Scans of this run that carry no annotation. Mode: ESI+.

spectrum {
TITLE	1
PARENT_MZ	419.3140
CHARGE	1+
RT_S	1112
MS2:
127.0692[610]
148.9826[155]
215.1735[32]
265.2998[176]
266.3157[950]
274.1763[88]
275.1382[999]
289.1956[33]
293.1671[429]
345.3040[45]
356.3343[68]
359.1646[64]
361.3208[79]
363.2311[73]
373.3842[65]
374.3108[71]
383.3456[65]
386.3204[33]
401.2781[409]
403.0793[89]
}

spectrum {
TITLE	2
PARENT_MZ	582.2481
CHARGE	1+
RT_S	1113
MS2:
244.9964[54]
321.0276[135]
377.0899[622]
433.1521[999]
}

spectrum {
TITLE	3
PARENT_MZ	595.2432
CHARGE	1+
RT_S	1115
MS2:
183.9711[721]
209.1974[79]
265.1831[115]
274.2298[83]
282.8507[78]
351.4075[115]
364.2912[160]
413.0892[172]
455.2138[92]
463.3928[124]
474.2334[114]
480.9788[124]
490.5491[135]
492.1788[112]
495.4516[200]
496.4330[104]
507.2105[259]
508.4052[111]
513.1414[114]
514.4922[147]
521.2129[169]
522.4802[96]
531.7769[222]
532.5997[141]
535.2405[463]
537.2259[294]
539.4008[111]
549.5063[173]
550.4297[295]
553.0485[99]
559.3025[217]
576.7894[626]
577.5532[999]
578.6045[227]
585.5571[221]
586.4833[180]
}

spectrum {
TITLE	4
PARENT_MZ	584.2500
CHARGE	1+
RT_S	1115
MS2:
244.9965[56]
321.0275[147]
377.0898[649]
378.0926[41]
379.0951[59]
433.1519[999]
434.1558[49]
435.1581[118]
}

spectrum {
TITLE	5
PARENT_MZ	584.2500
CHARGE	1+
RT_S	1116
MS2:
433.1503[999]
434.1447[68]
435.1411[104]
539.2053[190]
}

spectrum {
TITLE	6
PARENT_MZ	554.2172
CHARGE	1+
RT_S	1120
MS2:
283.2011[37]
395.4373[36]
413.3658[40]
433.2539[103]
473.4705[42]
491.3484[239]
494.3445[89]
509.5120[278]
518.3118[64]
536.3372[348]
537.2328[999]
538.1686[31]
}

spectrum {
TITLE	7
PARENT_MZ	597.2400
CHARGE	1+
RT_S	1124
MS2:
335.0140[120]
353.6765[117]
355.3736[159]
403.3707[123]
413.1989[93]
423.3678[137]
433.0772[316]
434.2974[110]
438.4263[126]
453.4067[124]
456.4862[490]
463.2740[168]
479.1645[111]
485.2801[95]
492.4175[135]
493.4324[99]
512.0959[313]
512.8384[117]
515.4870[222]
533.9484[339]
534.6794[192]
535.7744[119]
536.5381[233]
537.4429[462]
538.4537[187]
539.5033[288]
541.3918[146]
551.5369[542]
552.5057[215]
554.1161[280]
561.1508[264]
564.2696[151]
570.1194[118]
578.5183[374]
579.3810[999]
580.4330[228]
}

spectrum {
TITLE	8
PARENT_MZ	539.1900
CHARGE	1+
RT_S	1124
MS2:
147.0199[210]
149.0442[62]
165.0301[70]
184.0721[61]
241.0618[34]
281.0506[42]
282.0503[55]
283.0467[63]
299.0611[56]
300.0616[74]
301.0579[81]
302.0590[62]
321.0276[809]
322.0310[49]
322.9137[37]
323.0334[38]
377.0899[999]
378.0919[45]
379.0964[71]
418.0320[62]
420.8538[125]
479.8671[125]
483.1258[150]
539.1846[148]
}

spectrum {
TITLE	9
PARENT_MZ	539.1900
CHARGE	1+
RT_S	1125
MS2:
377.1282[999]
378.1291[80]
379.1373[72]
433.1699[538]
434.2471[39]
435.2535[55]
483.0876[479]
506.1430[72]
521.3776[35]
522.1991[143]
}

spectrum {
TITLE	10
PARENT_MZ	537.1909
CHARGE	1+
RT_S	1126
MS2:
147.0199[146]
149.0442[386]
151.0407[99]
167.0545[88]
184.0722[124]
263.9006[71]
281.0500[274]
282.0499[117]
283.0470[346]
299.0605[438]
300.0607[176]
301.0575[500]
304.9028[210]
321.0278[365]
322.0307[318]
322.9135[406]
343.0140[54]
344.9755[45]
346.9726[137]
360.8376[245]
361.0230[72]
377.0901[331]
378.0930[598]
394.8428[67]
415.0334[53]
416.0339[44]
417.0334[357]
419.8507[999]
420.8526[56]
435.8459[96]
436.8517[94]
453.8547[137]
478.8630[832]
479.8668[64]
481.1259[48]
482.1325[155]
}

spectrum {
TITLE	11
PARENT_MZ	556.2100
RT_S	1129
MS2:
215.1844[31]
283.3250[36]
327.2675[31]
339.3380[35]
355.2709[37]
371.3492[69]
391.4475[33]
415.3343[225]
417.4615[46]
433.2954[101]
451.1945[31]
457.4666[44]
465.3374[36]
475.4533[174]
482.3389[33]
483.4050[44]
492.7483[108]
493.3791[286]
496.3049[51]
498.3564[98]
510.4072[154]
511.4515[220]
512.4714[31]
513.2299[42]
521.5912[35]
537.6589[197]
538.4403[570]
539.3733[999]
}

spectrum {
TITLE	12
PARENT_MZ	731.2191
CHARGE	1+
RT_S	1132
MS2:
103.1219[36]
116.9677[349]
172.1192[36]
184.0724[411]
195.0352[999]
215.9117[38]
269.8989[35]
325.7706[40]
369.3500[37]
635.1903[51]
656.7180[48]
680.0395[37]
}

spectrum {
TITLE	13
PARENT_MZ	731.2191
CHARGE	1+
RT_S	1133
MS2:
184.0725[59]
194.9639[999]
632.5597[37]
633.5084[136]
641.4540[35]
669.8643[59]
671.2709[52]
687.4033[40]
695.4866[33]
713.5491[122]
714.6547[32]
}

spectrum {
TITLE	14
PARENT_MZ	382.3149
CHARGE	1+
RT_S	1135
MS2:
103.0746[999]
152.1932[37]
175.1348[592]
245.0786[33]
322.2716[89]
323.2380[57]
324.1888[34]
326.2627[33]
335.9942[36]
337.2574[438]
346.1767[61]
347.3509[67]
364.2619[718]
365.3933[119]
}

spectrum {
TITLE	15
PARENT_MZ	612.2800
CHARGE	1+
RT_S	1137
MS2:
221.0936[44]
223.1124[37]
281.0599[58]
355.0547[460]
356.0666[307]
357.0411[999]
371.2110[60]
373.0618[50]
427.4104[31]
433.2651[56]
498.2259[31]
531.4791[33]
549.4418[122]
567.3257[202]
576.2959[47]
577.3375[31]
579.1447[123]
593.5638[31]
594.6708[165]
595.4199[92]
}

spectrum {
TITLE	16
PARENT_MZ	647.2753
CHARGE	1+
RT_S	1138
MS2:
184.0508[332]
233.1032[81]
342.8910[103]
359.1776[84]
361.2469[95]
367.1170[165]
442.2791[114]
462.2813[108]
463.4384[161]
485.3870[108]
497.4282[98]
501.4377[100]
507.4904[88]
535.1026[124]
545.5663[114]
546.4528[88]
548.4687[145]
553.4854[85]
559.4948[134]
562.5434[122]
565.7305[211]
571.4457[133]
573.4175[99]
587.4627[700]
588.4713[299]
589.3672[151]
591.3989[140]
593.4266[119]
601.6713[115]
602.4532[247]
603.4439[200]
611.8499[196]
612.6302[82]
628.4684[370]
629.3982[999]
630.3702[293]
}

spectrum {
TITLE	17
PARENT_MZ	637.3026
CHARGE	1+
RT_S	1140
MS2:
184.0725[31]
337.0226[77]
393.0851[164]
469.1158[55]
525.1780[430]
581.2402[999]
637.3027[111]
}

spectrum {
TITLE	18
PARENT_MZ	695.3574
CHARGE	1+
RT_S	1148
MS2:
103.9651[56]
105.9097[49]
113.9434[72]
135.9934[58]
173.0243[60]
175.0373[66]
184.0724[999]
185.0777[123]
212.7767[58]
250.9583[57]
257.8164[58]
281.1909[59]
312.2481[68]
392.2607[54]
582.6138[67]
587.3238[59]
594.0026[56]
597.7228[57]
610.3182[231]
}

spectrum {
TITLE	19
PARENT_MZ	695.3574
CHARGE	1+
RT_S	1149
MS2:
184.0549[678]
243.1715[145]
263.3262[146]
429.3102[151]
438.4621[111]
510.4390[810]
531.3519[110]
541.1945[118]
547.4792[170]
551.6615[140]
552.5616[199]
562.5699[115]
571.6854[191]
585.4896[128]
597.6072[636]
607.4732[151]
610.4298[511]
613.3651[214]
619.5020[235]
621.4420[159]
632.0114[338]
634.6794[128]
635.6310[258]
636.4697[280]
638.3881[150]
649.7223[397]
650.6270[328]
651.3917[114]
659.4081[170]
660.5134[125]
661.5489[112]
662.5377[238]
663.7917[373]
676.8010[551]
677.4990[999]
678.4700[552]
}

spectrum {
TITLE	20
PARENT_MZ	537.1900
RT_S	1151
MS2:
281.0633[116]
281.9964[120]
364.3265[31]
365.2226[38]
377.0652[732]
433.1316[411]
479.0179[32]
481.0664[281]
504.0342[413]
518.3871[62]
520.0259[999]
}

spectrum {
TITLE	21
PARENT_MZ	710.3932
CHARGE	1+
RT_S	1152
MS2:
223.1165[58]
397.3232[69]
407.3075[64]
427.3309[83]
485.0807[57]
492.1908[254]
503.2425[52]
506.4202[60]
508.3282[69]
525.3247[273]
554.6470[58]
567.5233[74]
569.4854[127]
571.5110[86]
605.3601[77]
612.5421[76]
623.3197[199]
625.3448[105]
628.7195[79]
629.6310[122]
635.3765[59]
636.5125[83]
637.2288[132]
647.4971[225]
650.3173[129]
652.2584[167]
653.2163[64]
654.3674[75]
664.9224[66]
665.5339[117]
666.5094[108]
667.7201[52]
669.3522[114]
674.2655[166]
692.3627[999]
693.3800[225]
}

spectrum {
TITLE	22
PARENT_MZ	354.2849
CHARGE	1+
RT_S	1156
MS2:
103.0630[999]
175.0219[698]
266.9241[191]
309.2198[64]
336.2704[117]
337.2147[374]
}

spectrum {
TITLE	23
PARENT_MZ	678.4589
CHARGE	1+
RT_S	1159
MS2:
128.9828[42]
133.0855[66]
184.0723[999]
185.0966[105]
190.8273[39]
196.9886[43]
219.9517[39]
274.1696[53]
291.2285[65]
455.7393[43]
468.0338[37]
}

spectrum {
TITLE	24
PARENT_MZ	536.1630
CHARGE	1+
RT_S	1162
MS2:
104.1066[151]
147.0649[38]
149.0441[651]
167.0545[161]
173.0800[61]
184.0723[334]
221.0830[135]
223.0622[78]
225.0418[86]
239.0936[53]
281.0498[735]
299.0603[999]
326.9644[77]
341.0161[86]
344.9747[330]
358.8434[34]
359.0267[132]
415.0352[172]
417.8556[110]
476.8695[33]
}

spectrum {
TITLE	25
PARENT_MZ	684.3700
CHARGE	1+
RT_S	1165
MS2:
149.0445[286]
167.0557[79]
207.0247[36]
221.0835[317]
225.0420[307]
239.0926[143]
281.0503[113]
285.0090[215]
299.0619[141]
341.0165[571]
355.0687[545]
359.0273[999]
399.3038[36]
400.9834[81]
418.9966[50]
429.0876[295]
463.3035[33]
464.2968[34]
474.9992[46]
511.5895[39]
526.1798[66]
527.1849[140]
541.3054[38]
581.2372[50]
582.2436[279]
583.2469[962]
638.3069[64]
639.3086[528]
}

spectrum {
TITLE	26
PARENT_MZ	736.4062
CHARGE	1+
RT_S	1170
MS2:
183.9630[999]
185.0302[241]
326.2931[32]
417.4769[56]
446.7146[94]
456.1618[43]
461.3666[39]
481.4185[31]
544.3663[31]
551.5745[326]
593.5089[39]
595.4598[103]
606.4277[68]
612.3654[44]
633.5160[36]
637.4584[872]
638.6176[93]
647.9099[40]
649.5238[82]
662.5714[54]
664.4657[48]
672.7872[37]
673.5043[143]
674.4614[50]
676.4736[126]
678.0082[84]
679.3141[138]
691.4999[122]
692.3566[90]
695.2373[45]
700.9486[119]
704.5393[102]
717.6498[142]
718.4639[564]
719.3710[125]
734.3083[46]
}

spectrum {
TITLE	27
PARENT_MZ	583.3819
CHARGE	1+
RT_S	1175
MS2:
147.1163[61]
148.1195[43]
219.1733[696]
239.0457[46]
240.0490[41]
337.0223[156]
338.0258[215]
339.0273[207]
393.0848[123]
394.0881[288]
395.0902[305]
470.1185[113]
471.1213[225]
526.1816[235]
527.1836[999]
}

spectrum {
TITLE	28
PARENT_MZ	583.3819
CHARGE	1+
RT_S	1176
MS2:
219.1475[686]
525.2504[32]
526.2681[348]
527.2049[999]
}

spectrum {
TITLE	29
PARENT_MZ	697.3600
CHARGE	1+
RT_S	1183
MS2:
512.4490[62]
599.4873[153]
637.3132[999]
638.1835[77]
653.4185[31]
659.3086[54]
661.3228[32]
679.4950[72]
}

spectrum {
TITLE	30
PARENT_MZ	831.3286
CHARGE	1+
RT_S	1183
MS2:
95.9103[50]
116.9674[370]
131.9026[57]
150.0427[59]
157.1722[53]
184.0722[577]
195.0347[999]
251.7230[58]
255.8228[55]
279.7893[77]
323.9201[58]
469.0952[80]
497.4039[62]
582.7899[57]
659.8815[58]
706.4561[62]
}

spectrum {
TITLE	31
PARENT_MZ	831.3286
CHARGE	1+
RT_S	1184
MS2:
184.0343[35]
194.9385[999]
645.6434[95]
646.6006[42]
659.1848[65]
743.4723[33]
771.2599[73]
785.6458[36]
786.6626[34]
795.4772[31]
812.7246[119]
813.6570[152]
}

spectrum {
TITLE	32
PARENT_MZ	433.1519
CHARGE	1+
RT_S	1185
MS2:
215.0736[63]
223.0261[47]
244.9633[35]
271.1981[152]
279.1066[235]
320.9658[240]
322.9310[40]
335.1573[999]
377.0713[695]
}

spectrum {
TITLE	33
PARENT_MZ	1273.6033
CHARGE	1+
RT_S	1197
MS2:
525.2667[122]
581.3687[414]
637.3751[999]
}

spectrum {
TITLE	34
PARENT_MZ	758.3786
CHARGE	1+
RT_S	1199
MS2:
124.9992[31]
149.0441[121]
184.0722[999]
221.0830[73]
225.0418[48]
239.0936[42]
281.0495[131]
283.2618[55]
285.0079[35]
299.0601[172]
341.0164[71]
344.9750[41]
355.0673[54]
359.0268[139]
415.0352[53]
}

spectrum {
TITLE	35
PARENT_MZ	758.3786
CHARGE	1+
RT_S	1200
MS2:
184.0156[636]
221.0549[56]
281.0273[985]
281.9293[48]
283.2913[118]
286.9427[32]
299.0136[74]
338.2677[33]
341.1055[175]
355.1070[122]
415.0872[174]
429.1955[399]
444.5378[39]
478.4564[32]
503.1051[999]
503.9533[58]
519.3532[36]
544.6210[32]
573.5442[33]
574.4740[45]
621.4004[37]
634.8143[38]
656.2366[35]
659.4778[70]
660.6655[75]
676.4392[118]
695.8350[50]
698.4363[161]
699.3027[114]
700.4158[125]
713.5812[32]
722.5308[80]
739.7313[55]
740.5618[373]
741.5789[382]
742.1937[39]
}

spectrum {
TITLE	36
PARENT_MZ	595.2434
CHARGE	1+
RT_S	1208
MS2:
179.1453[84]
195.0826[144]
243.1463[93]
257.1554[85]
267.1273[102]
295.0777[103]
367.2769[100]
368.2693[118]
373.2554[91]
393.2825[91]
405.1467[88]
407.2838[88]
409.3065[130]
457.3963[95]
465.4529[106]
481.2532[89]
483.4171[89]
488.1849[160]
497.4569[271]
501.2890[105]
507.5087[92]
519.4263[157]
531.6166[90]
532.4774[85]
535.3503[528]
537.2532[258]
539.2143[251]
547.2680[87]
549.5302[135]
550.5236[262]
551.6499[197]
553.1436[92]
559.2017[160]
576.7798[626]
577.4545[999]
578.4072[301]
}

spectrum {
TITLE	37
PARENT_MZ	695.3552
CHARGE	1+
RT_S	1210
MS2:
184.0724[161]
195.0224[76]
241.8050[87]
290.9574[123]
300.0616[94]
328.8427[223]
407.2537[113]
416.2733[81]
438.3879[88]
440.4027[115]
453.3378[99]
465.3846[130]
510.5875[183]
533.3348[74]
547.5451[95]
551.6701[105]
552.6943[126]
553.6211[100]
563.3006[152]
571.5493[81]
594.3688[104]
597.5781[247]
600.5691[99]
608.3458[77]
609.6313[98]
621.3341[999]
622.3975[859]
623.4991[91]
635.3872[97]
636.6440[106]
649.5304[98]
650.3201[145]
676.6513[169]
677.5073[428]
678.5070[241]
686.3654[221]
}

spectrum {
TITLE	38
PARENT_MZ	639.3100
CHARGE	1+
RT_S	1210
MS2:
184.0723[46]
337.0215[34]
338.0263[34]
393.0847[46]
394.0877[86]
395.0905[78]
471.1202[33]
526.1811[189]
527.1835[319]
582.2429[261]
583.2462[999]
639.3082[148]
}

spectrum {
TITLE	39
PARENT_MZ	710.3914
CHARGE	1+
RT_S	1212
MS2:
184.0895[113]
262.2501[115]
283.2769[137]
365.9665[124]
391.4641[205]
392.4478[138]
409.3762[177]
446.3526[113]
462.5122[120]
507.5185[99]
516.5377[118]
525.4594[564]
543.3431[102]
546.4717[184]
548.4231[200]
582.5928[104]
590.6384[152]
594.4623[157]
611.6417[162]
612.5807[269]
623.2794[108]
625.4757[169]
629.5022[199]
637.0299[147]
647.6305[433]
649.6331[147]
650.4666[212]
651.6212[156]
652.5029[249]
665.4617[595]
666.4769[289]
674.6144[140]
691.9696[404]
692.6262[999]
693.6091[459]
695.5238[180]
}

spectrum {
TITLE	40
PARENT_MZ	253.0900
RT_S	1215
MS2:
111.1295[51]
151.0989[34]
165.1379[81]
168.9420[36]
175.0479[77]
179.1976[34]
193.1221[185]
195.0774[364]
197.1567[115]
207.2276[141]
209.1608[53]
210.9584[611]
217.2175[203]
221.0379[31]
225.2231[70]
235.2378[999]
}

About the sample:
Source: Mus musculus
Acquired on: LTQ Orbitrap Velos
Material: lung
Method: lipidomics LC-MS/MS positive mode, LTQ Orbitrap Velos
Time: 1 days
Dataset: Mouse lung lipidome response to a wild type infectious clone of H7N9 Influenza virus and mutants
